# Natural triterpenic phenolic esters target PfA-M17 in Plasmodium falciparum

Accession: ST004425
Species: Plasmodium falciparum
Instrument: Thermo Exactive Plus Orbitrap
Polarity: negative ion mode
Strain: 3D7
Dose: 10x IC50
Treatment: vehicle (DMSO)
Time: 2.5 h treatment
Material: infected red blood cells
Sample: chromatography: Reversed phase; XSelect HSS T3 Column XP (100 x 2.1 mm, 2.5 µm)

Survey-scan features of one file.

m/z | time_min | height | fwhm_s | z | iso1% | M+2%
280.239 | 7.79 | 8.0e5 | 4 | - | - | -
153.869 | 7.79 | 7.7e5 | 4 | - | - | -
155.866 | 7.79 | 5.2e5 | 4 | - | - | -
134.943 | 7.80 | 8.3e5 | 12 | - | - | -
316.216 | 7.81 | 7.7e5 | 5 | 1 | 17 | 30
282.989 | 7.81 | 7.1e5 | 5 | 1 | 5 | -
268.983 | 7.82 | 2.8e6 | 6 | 1 | 4 | 2
132.946 | 7.82 | 2.6e6 | 8 | - | - | -
134.895 | 7.82 | 2.4e6 | 4 | - | - | -
214.114 | 7.82 | 1.2e6 | 5 | 1 | 11 | 70
136.892 | 7.82 | 6.7e5 | 5 | - | - | -
250.158 | 7.83 | 1.0e6 | 4 | 1 | 13 | 37
270.140 | 7.83 | 7.1e5 | 4 | 1 | 14 | 71
286.135 | 7.83 | 6.6e5 | 4 | 1 | 14 | 70
174.956 | 7.83 | 6.4e5 | 8 | - | - | -
195.043 | 7.83 | 5.8e5 | 6 | 1 | 6 | 32
249.174 | 7.83 | 5.6e5 | 7 | 1 | 10 | 33
343.020 | 7.84 | 2.9e6 | 5 | 1 | 8 | 2
172.010 | 7.84 | 1.8e6 | 6 | - | - | -
284.155 | 7.84 | 5.7e5 | 5 | 1 | 14 | 65
201.802 | 7.84 | 5.6e5 | 5 | - | - | -
206.983 | 7.85 | 1.8e6 | 6 | 1 | 3 | 35
326.065 | 7.85 | 1.1e6 | 5 | 1 | 12 | 31
228.965 | 7.85 | 7.4e5 | 6 | - | - | -
87.045 | 7.87 | 4.8e6 | 2 | - | - | -
146.046 | 7.89 | 2.6e6 | 2 | - | - | -
229.012 | 7.90 | 4.8e6 | 8 | 1 | 5 | 2
177.040 | 7.90 | 1.8e6 | 12 | 1 | 8 | -
125.001 | 7.91 | 2.3e6 | 2 | - | - | -
126.998 | 7.91 | 1.2e6 | 2 | - | - | -
204.092 | 7.91 | 8.9e5 | 6 | - | - | -
289.033 | 7.92 | 1.4e6 | 6 | 1 | 7 | 3
322.045 | 7.93 | 1.1e6 | 5 | 1 | 9 | 2
125.001 | 7.95 | 4.9e6 | 3 | 1 | 4 | 38
132.946 | 7.95 | 1.6e6 | 5 | - | - | -
259.022 | 7.96 | 3.2e6 | 3 | 1 | 9 | -
125.001 | 8.00 | 3.6e6 | 3 | - | - | -
96.970 | 8.00 | 2.6e6 | 3 | - | - | -
92.928 | 8.01 | 6.8e5 | 13 | - | - | -
96.970 | 8.03 | 2.2e6 | 3 | - | - | -
260.088 | 8.03 | 6.0e5 | 5 | 1 | 10 | -
87.045 | 8.04 | 4.2e6 | 4 | - | - | -
132.946 | 8.04 | 1.3e6 | 15 | - | - | -
290.088 | 8.04 | 5.7e5 | 8 | 1 | 16 | -
87.045 | 8.09 | 4.3e6 | 2 | - | - | -
260.154 | 8.12 | 3.6e6 | 19 | 1 | 13 | -
157.025 | 8.12 | 1.2e6 | 2 | - | - | -
233.078 | 8.13 | 2.2e6 | 5 | 1 | 8 | 1
203.067 | 8.14 | 1.1e6 | 6 | 1 | 7 | -
157.025 | 8.16 | 3.8e6 | 5 | 1 | 6 | 1
110.985 | 8.17 | 1.3e6 | 2 | - | - | -
211.001 | 8.19 | 3.1e6 | 7 | 1 | 6 | 2
246.978 | 8.20 | 3.0e6 | 5 | 1 | 6 | 33
370.010 | 8.20 | 2.3e6 | 6 | 1 | 13 | 32
128.035 | 8.20 | 2.1e6 | 3 | - | - | -
195.811 | 8.21 | 3.6e6 | 4 | 1 | 2 | -
141.017 | 8.22 | 2.0e6 | 2 | - | - | -
146.962 | 8.23 | 3.8e6 | 6 | - | - | -
144.030 | 8.23 | 3.3e6 | 2 | - | - | -
155.002 | 8.23 | 3.2e6 | 11 | 1 | 3 | 5
134.895 | 8.23 | 3.1e6 | 9 | - | - | -
334.034 | 8.23 | 2.8e6 | 5 | 1 | 11 | -
148.959 | 8.23 | 1.4e6 | 6 | - | - | -
204.092 | 8.23 | 1.0e6 | 37 | 1 | 10 | -
122.976 | 8.23 | 9.2e5 | 7 | - | - | -
136.892 | 8.23 | 9.1e5 | 22 | - | - | -
94.981 | 8.23 | 5.7e5 | 4 | - | - | -
290.044 | 8.23 | 5.1e5 | 5 | 1 | 7 | -
126.020 | 8.24 | 4.0e6 | 2 | 1 | 6 | 2
171.006 | 8.24 | 1.3e6 | 11 | 1 | 4 | -
222.978 | 8.25 | 3.2e6 | 5 | 1 | 2 | 2
208.962 | 8.25 | 1.2e6 | 6 | - | - | -
184.002 | 8.25 | 8.6e5 | 8 | - | - | -
168.944 | 8.26 | 1.1e6 | 8 | - | - | -
180.007 | 8.26 | 6.3e5 | 5 | - | - | -
126.020 | 8.27 | 4.5e6 | 4 | 1 | 6 | 5
240.028 | 8.27 | 2.6e6 | 5 | 1 | 8 | -
256.023 | 8.27 | 4.9e5 | 5 | - | - | -
164.012 | 8.28 | 4.0e6 | 6 | 1 | 6 | 35
226.145 | 8.28 | 2.3e6 | 65 | - | - | -
96.970 | 8.29 | 3.7e6 | 8 | - | - | -
154.992 | 8.29 | 5.4e5 | 7 | - | - | -
192.988 | 8.29 | 4.9e5 | 7 | - | - | -
141.017 | 8.30 | 4.6e6 | 5 | - | - | -
229.012 | 8.32 | 1.0e6 | 15 | 1 | 6 | -
287.052 | 8.33 | 1.4e6 | 5 | 1 | 12 | -
103.040 | 8.34 | 2.1e6 | 9 | - | - | -
216.093 | 8.34 | 1.7e6 | 27 | - | - | -
218.090 | 8.34 | 1.2e6 | 27 | - | - | -
321.231 | 8.34 | 6.3e5 | 28 | 1 | 18 | 33
154.928 | 8.35 | 9.2e5 | 25 | - | - | -
132.946 | 8.36 | 1.2e6 | 24 | - | - | -
116.973 | 8.37 | 1.3e6 | 11 | - | - | -
92.928 | 8.37 | 1.3e6 | 13 | - | - | -
94.925 | 8.42 | 8.6e5 | 29 | - | - | -
259.022 | 8.42 | 7.4e5 | 20 | 1 | 7 | -
146.983 | 8.42 | 4.8e5 | 24 | - | - | -
267.066 | 8.46 | 1.5e6 | 9 | 1 | 9 | 5
249.055 | 8.47 | 4.0e6 | 7 | 1 | 10 | 5
103.040 | 8.50 | 2.4e6 | 9 | - | - | -
